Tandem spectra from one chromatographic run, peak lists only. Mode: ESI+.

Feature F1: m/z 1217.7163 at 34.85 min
strong (>30%): 455.0929 702.4346 1017.7286 1060.8120 1078.9434 1093.1776 1173.4917 1175.0220 1186.7681 1187.9163 1199.4130 1208.6326
medium (5-30%): 856.7866 1210.5396

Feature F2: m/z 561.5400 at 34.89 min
strong (>30%): 280.2992 282.3280 526.5665 531.4706 543.5328 544.6642 549.9488
medium (5-30%): 417.3037 489.4619 498.5114 501.4918 505.2737 516.3923 550.5696

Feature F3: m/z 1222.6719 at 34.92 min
strong (>30%): 602.4274 643.3278
medium (5-30%): 509.2269 644.4543 664.6979 836.6061 861.3530 988.4558 1086.2917 1136.5571 1185.5856 1187.7218 1191.2201 1193.4354

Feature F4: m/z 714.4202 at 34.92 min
strong (>30%): 283.2659 369.1866 557.2116 613.2744 669.3380
medium (5-30%): 181.0284 191.1454 270.2816 283.1139 313.1222
weak (<5%): 275.2266 330.8997 339.0409 701.0191

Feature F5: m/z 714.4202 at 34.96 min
strong (>30%): 669.4028
medium (5-30%): 283.3273 613.4050 658.4813

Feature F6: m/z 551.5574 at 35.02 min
strong (>30%): 270.2621 282.2530
medium (5-30%): 495.2199 508.5351 533.5192
weak (<5%): 197.2490 337.3872 479.4752 517.5898 534.5683

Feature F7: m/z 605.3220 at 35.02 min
strong (>30%): 279.1174 605.3166
medium (5-30%): 159.0820 166.0242 215.1456 219.1764 220.1802 223.0543 271.2086 297.1281 335.1806 385.1960 386.1992 399.1532

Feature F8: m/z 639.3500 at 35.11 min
strong (>30%): 583.2526
medium (5-30%): 394.0917 395.0953 526.1877 527.1908 582.2474
weak (<5%): 331.1327 354.1931 355.1970 387.1976 393.0904 433.1592

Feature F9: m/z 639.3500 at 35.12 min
strong (>30%): 583.2838
medium (5-30%): 582.2748 622.3965
weak (<5%): 433.2732 527.2851 584.3495 621.7392

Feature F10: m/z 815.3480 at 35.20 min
strong (>30%): 195.0381
medium (5-30%): 116.9692 184.0754

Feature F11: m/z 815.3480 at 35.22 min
strong (>30%): 194.9625
medium (5-30%): 219.1925 639.4050 640.4871 797.5660 798.6129
weak (<5%): 184.1159 552.4702 686.4200 770.6587 796.4525

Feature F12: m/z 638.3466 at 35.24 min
strong (>30%): 582.2490
medium (5-30%): 353.1909 354.1948 393.0906 394.0935 525.1838 526.1871 581.2376
weak (<5%): 337.0267 581.3184 582.3253

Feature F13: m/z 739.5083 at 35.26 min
strong (>30%): 219.1764 303.1692 521.3384 739.5082
medium (5-30%): 134.1189 170.0576
weak (<5%): 285.1586

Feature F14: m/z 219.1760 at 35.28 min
strong (>30%): 203.2507
medium (5-30%): 141.1061 145.0759 147.1436 161.1463 201.2534

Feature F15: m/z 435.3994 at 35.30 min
strong (>30%): 154.1375 171.1580 418.4118
medium (5-30%): 417.4503
weak (<5%): 400.4312

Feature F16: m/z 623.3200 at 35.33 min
strong (>30%): 433.1919 434.1761 566.3450 567.3008 623.3290
medium (5-30%): 280.0827 377.0996 378.1251 417.1609 435.1794 454.1655 509.2346 510.2216 511.2332

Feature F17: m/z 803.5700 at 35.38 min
strong (>30%): 219.1160 220.1456 786.0068
medium (5-30%): 203.1827 221.1164 674.6183 729.8917 730.5681 784.5725 786.6935
weak (<5%): 204.2064 546.5035 681.5217 745.3942

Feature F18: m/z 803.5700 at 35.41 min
strong (>30%): 219.1702 220.1409 786.6534
medium (5-30%): 203.1376 221.1526 729.7410 730.5312 747.3365 784.9044 785.8456
weak (<5%): 204.0801 506.2903 561.2877 674.3986

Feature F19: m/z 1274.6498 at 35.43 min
strong (>30%): 581.1228 669.2351 670.3605 1012.4839
medium (5-30%): 592.5374 652.6366 681.2936 721.4755 811.4709 826.7058 931.6934 1022.6078 1211.5800 1256.7743

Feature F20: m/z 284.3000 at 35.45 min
strong (>30%): 248.2778 249.2746 266.2960 267.2960
medium (5-30%): 247.3125
weak (<5%): 114.1268 143.1484 164.1741 178.1893

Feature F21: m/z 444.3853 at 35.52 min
strong (>30%): 311.2747 381.3842 388.2694 399.3718 426.2875 427.3363
medium (5-30%): 221.1945 304.2700 336.2266 384.3358 389.1424 393.3729 416.4435 428.9129

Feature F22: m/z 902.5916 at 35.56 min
strong (>30%): 885.6632
medium (5-30%): 309.1577 311.2618 331.7929 406.4106 601.7524 603.6307 621.2982 635.3727 792.2197 794.5718 844.6768 867.7126 872.2887

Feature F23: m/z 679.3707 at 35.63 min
strong (>30%): 311.3584 407.4429 561.6647 621.4993 662.2767
medium (5-30%): 374.3665 398.2415 437.3420 484.9712 491.3278 622.3306 623.5348 635.4547 671.0134

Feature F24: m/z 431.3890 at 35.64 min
strong (>30%): 98.9853
medium (5-30%): 161.0379 179.0490 208.9552 210.9530 312.3017 319.1137 343.0208 361.0294 375.1758 413.0840
weak (<5%): 109.1025 149.0455 174.1498

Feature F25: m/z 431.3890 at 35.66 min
strong (>30%): 244.1095 375.1947 413.3253
medium (5-30%): 95.1017 149.1898 163.1572 173.1315 208.2206 209.1643 226.1765 228.1864 318.9558 320.9420 343.0394

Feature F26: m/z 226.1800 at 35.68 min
strong (>30%): 173.1126 191.1261 208.1526 209.1309
weak (<5%): 163.0853

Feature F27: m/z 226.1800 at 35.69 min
strong (>30%): 173.1408 191.1448 208.1362 209.1408

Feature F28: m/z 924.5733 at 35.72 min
strong (>30%): 259.0730 355.8972 467.9164 522.2054 631.5947 654.6241 667.8889 674.8795 706.7174 789.2078 816.7756 867.4406 879.4675 915.9572

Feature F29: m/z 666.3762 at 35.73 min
strong (>30%): 509.1905 621.3168
medium (5-30%): 271.2086 279.1174 335.1807 453.1284 565.2540
weak (<5%): 223.0542 433.1590

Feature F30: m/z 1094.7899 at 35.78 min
strong (>30%): 311.2658 1077.8459
medium (5-30%): 443.4606 1077.2095
weak (<5%): 355.3370 767.5513

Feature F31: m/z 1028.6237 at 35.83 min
strong (>30%): 305.2029 406.2797 408.4158 645.3663 685.5072 714.6688 747.8300 891.8086 923.3932 943.4886 971.6541 979.3707 992.8298 996.7218

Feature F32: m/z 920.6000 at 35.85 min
strong (>30%): 637.3972 638.3973 639.3575
medium (5-30%): 465.3576 498.6985 504.4188 534.7598 583.3059 617.4635 721.5354 730.3451 834.4448 902.7463 903.7422

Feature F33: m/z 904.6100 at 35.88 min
strong (>30%): 887.7533
medium (5-30%): 284.2522 339.3363 375.4459 424.1893 602.7706 603.7675 604.6676 605.8036 621.7943 685.3357 820.1101 869.7872 886.5375

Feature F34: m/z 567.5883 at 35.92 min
strong (>30%): 283.2657 284.2693 405.3401
medium (5-30%): 116.1028 117.0558 153.0930 183.8498 215.1456 223.0557 377.3434 387.3278 411.0336 495.4195 511.1948

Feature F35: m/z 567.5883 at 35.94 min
strong (>30%): 284.2852 495.4684 511.2234 549.5309
medium (5-30%): 283.3203 336.3056 423.4904 477.4694 509.3672 510.3732 531.5529 550.4821
weak (<5%): 273.2191 286.2923

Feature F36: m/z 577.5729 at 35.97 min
strong (>30%): 282.2067 296.2715
medium (5-30%): 247.2489 311.2465 448.3782 559.4080 560.4893 568.7820
weak (<5%): 265.2619 279.2713 459.4984 505.4564 519.4222 569.4320

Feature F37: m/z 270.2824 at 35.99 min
strong (>30%): 228.1216
medium (5-30%): 195.1423 216.2725 229.0187 238.2350 252.2398 253.1979
weak (<5%): 88.0628 144.1848 210.1914 214.0700 234.2602

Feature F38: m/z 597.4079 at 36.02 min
strong (>30%): 219.1765
medium (5-30%): 284.2689 541.1618
weak (<5%): 115.9701 168.1401 178.9835 387.2000 595.7260

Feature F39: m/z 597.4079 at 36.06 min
strong (>30%): 219.1089
medium (5-30%): 524.3922 541.1793 579.8233 580.5739

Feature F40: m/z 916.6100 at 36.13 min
strong (>30%): 509.2386 565.4592 621.3199 637.3685 898.8352 899.5961
medium (5-30%): 566.1284 576.0857 648.4269 818.7535 845.8700 855.7832 860.6531 884.5872

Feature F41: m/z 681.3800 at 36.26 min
strong (>30%): 621.5614 622.3853
medium (5-30%): 195.0508 420.3557 443.2645 475.2053 535.6669 547.0140 623.4875 636.3901 649.3822 663.4982 672.8438
weak (<5%): 625.3542

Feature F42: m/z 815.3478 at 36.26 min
strong (>30%): 116.9693 195.0382
medium (5-30%): 184.0754

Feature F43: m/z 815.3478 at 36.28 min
strong (>30%): 195.0083
medium (5-30%): 797.6354 798.7560
weak (<5%): 184.1211 219.2460 536.3065 780.7181

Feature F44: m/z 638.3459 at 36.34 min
strong (>30%): 582.2506
medium (5-30%): 393.0910 394.0939 525.1835 526.1884 581.2460
weak (<5%): 337.0273 353.1909 354.1947

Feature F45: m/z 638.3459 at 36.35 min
strong (>30%): 582.2885
medium (5-30%): 581.3239 582.9626 621.3417
weak (<5%): 526.2278

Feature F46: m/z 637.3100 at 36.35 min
strong (>30%): 581.2484
medium (5-30%): 393.0907 525.1851 637.3062
weak (<5%): 353.1910

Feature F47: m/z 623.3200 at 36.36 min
strong (>30%): 623.3240
medium (5-30%): 433.1588 434.1620 435.1645
weak (<5%): 147.1185 148.1218 189.1659 245.0000 295.1127 296.1159 321.0318 377.0955 378.0987 379.1012

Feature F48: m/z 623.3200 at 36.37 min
strong (>30%): 433.1706 434.1688
medium (5-30%): 320.9845 352.1618 377.1241 378.1089 417.1743 435.1535 454.1435 509.2312 510.1927 511.2226 566.3065 567.3063

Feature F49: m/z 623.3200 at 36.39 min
strong (>30%): 433.2247 434.2101 623.3282
medium (5-30%): 351.1964 352.2267 377.1220 378.1377 435.1786 454.1794 509.2899 510.2615 511.2510 566.3299 567.2872

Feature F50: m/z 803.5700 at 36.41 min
strong (>30%): 219.1305 220.2126 786.6641
medium (5-30%): 203.1740 221.1423 618.4012 729.2477 730.3761 785.7339
weak (<5%): 182.1634 204.2307 561.0376 674.5049 747.3719

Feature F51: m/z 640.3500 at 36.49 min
strong (>30%): 584.2568
medium (5-30%): 297.2829 331.1348 387.1984 388.2000 433.1576 434.1631 528.1940 583.2516
weak (<5%): 133.0872 332.1384 377.0945 527.1898

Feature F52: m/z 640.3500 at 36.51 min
strong (>30%): 583.3743 584.3382 623.4418
medium (5-30%): 388.3238 433.2026 434.1795 582.4639 622.6295
weak (<5%): 331.1487 387.2188 528.3412 577.6055

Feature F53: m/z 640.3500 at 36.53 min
strong (>30%): 583.3350 584.3322 623.4404
medium (5-30%): 387.2372 433.2113 434.1888 582.3436 622.7975
weak (<5%): 388.2089 528.2115 585.4116

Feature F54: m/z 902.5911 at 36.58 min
strong (>30%): 603.7353 621.3643 885.7593
medium (5-30%): 311.3447 339.3714 565.4233 567.3671 605.7226 622.4124 623.4808 692.4576 775.0970 823.7777 884.9708

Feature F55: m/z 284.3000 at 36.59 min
strong (>30%): 249.2742 267.2747
medium (5-30%): 248.2498
weak (<5%): 137.1771 138.1772 199.2361 213.2630 265.7082

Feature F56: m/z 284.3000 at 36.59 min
strong (>30%): 249.1934 266.2202 267.2393
medium (5-30%): 247.1933 248.2791
weak (<5%): 114.1442 151.0962 167.1125 179.2010 200.1492 213.2241

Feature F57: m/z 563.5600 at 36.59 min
strong (>30%): 117.0112
medium (5-30%): 311.2999 398.6746 453.1102 533.1668
weak (<5%): 102.0444 195.9328 205.0973 243.7218 370.9757 416.3145

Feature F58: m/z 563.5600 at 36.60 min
strong (>30%): 282.2662 533.2272
medium (5-30%): 534.3038 554.9161
weak (<5%): 247.3136 265.2863 545.5336

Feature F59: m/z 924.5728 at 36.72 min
strong (>30%): 628.4988 629.4298 906.5293
medium (5-30%): 271.3419 395.0173 474.4263 511.9806 526.2502 598.6226 616.4307 643.5713 766.5662 832.9886 851.7152

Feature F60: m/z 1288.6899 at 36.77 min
strong (>30%): 667.2589 683.3650 684.2643
medium (5-30%): 498.2068 668.4630 872.7448 1000.9896 1030.4874 1154.3298 1170.8270 1182.7760 1226.0641 1235.9619 1271.8972

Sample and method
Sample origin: Mus musculus
Instrument: LTQ Orbitrap Velos
Preparation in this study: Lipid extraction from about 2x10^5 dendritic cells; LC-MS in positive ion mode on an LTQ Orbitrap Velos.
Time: 4 h
Material: dendritic cells
Treatment: mock inoculum
Method: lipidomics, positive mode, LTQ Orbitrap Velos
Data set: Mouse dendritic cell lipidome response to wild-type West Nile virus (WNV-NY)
